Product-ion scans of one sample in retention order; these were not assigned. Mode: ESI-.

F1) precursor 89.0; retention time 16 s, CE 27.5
mass/charge: 88.9
int: 100

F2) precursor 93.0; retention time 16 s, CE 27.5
mass/charge: 92.9
int: 100

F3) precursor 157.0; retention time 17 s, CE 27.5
mass/charge: 100.9, 113.0, 127.0, 137.8, 139.0, 139.9, 157.1
int: 1, 3, 1, 2, 6, 1, 100

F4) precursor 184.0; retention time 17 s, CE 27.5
mass/charge: 73.2, 89.0, 93.4, 112.9, 121.2, 123.0, 127.0, 139.0, 140.1, 141.2, 142.9, 148.5, 154.9, 165.0, 166.0, 167.3, 168.6, 176.1, 183.9
int: 4, 29, 11, 10, 5, 8, 4, 100, 14, 10, 5, 6, 18, 49, 9, 5, 6, 10, 16

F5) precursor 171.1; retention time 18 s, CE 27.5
mass/charge: 57.1, 85.0, 97.2, 100.9, 114.9, 124.6, 125.3, 126.3, 127.1, 128.2, 142.1, 143.1, 152.0, 153.1, 154.1, 171.1
int: 1, 1, 1, 3, 2, 5, 6, 7, 29, 4, 1, 4, 4, 24, 3, 100

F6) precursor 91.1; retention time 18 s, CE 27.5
mass/charge: 59.0, 71.0, 89.0, 91.0
int: 7, 8, 3, 100

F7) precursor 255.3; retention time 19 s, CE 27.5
mass/charge: 108.8, 113.0, 210.9, 211.9, 223.9, 226.0, 236.9, 237.9, 246.0, 246.9, 255.0
int: 4, 5, 12, 5, 5, 3, 100, 13, 13, 15, 15

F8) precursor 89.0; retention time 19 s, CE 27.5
mass/charge: 71.0, 89.0
int: 1, 100

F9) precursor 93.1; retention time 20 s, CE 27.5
mass/charge: 92.1, 93.0
int: 4, 100

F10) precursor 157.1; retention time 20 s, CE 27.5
mass/charge: 71.0, 87.0, 99.0, 101.1, 111.0, 113.0, 114.1, 125.1, 127.1, 129.0, 138.2, 139.0, 140.0, 157.1
int: 2, 2, 1, 1, 1, 5, 1, 1, 1, 1, 1, 8, 2, 100

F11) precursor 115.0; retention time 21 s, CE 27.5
mass/charge: 71.0, 97.0, 115.0
int: 2, 1, 100

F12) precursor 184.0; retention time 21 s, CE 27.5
mass/charge: 68.9, 89.0, 108.8, 122.9, 124.2, 125.1, 136.9, 139.1, 140.1, 141.0, 151.1, 154.7, 162.6, 165.1, 166.0, 167.2, 168.2
int: 11, 41, 4, 4, 13, 5, 4, 100, 26, 13, 4, 14, 9, 66, 9, 7, 11

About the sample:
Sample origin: Rattus norvegicus
Mass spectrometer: Thermo Q Exactive Orbitrap
Material: brain tissue
Method: negative mode, reversed phase C18-PFP
Sample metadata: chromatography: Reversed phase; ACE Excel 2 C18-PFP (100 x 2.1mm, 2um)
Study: Cocaine administration and withdrawal
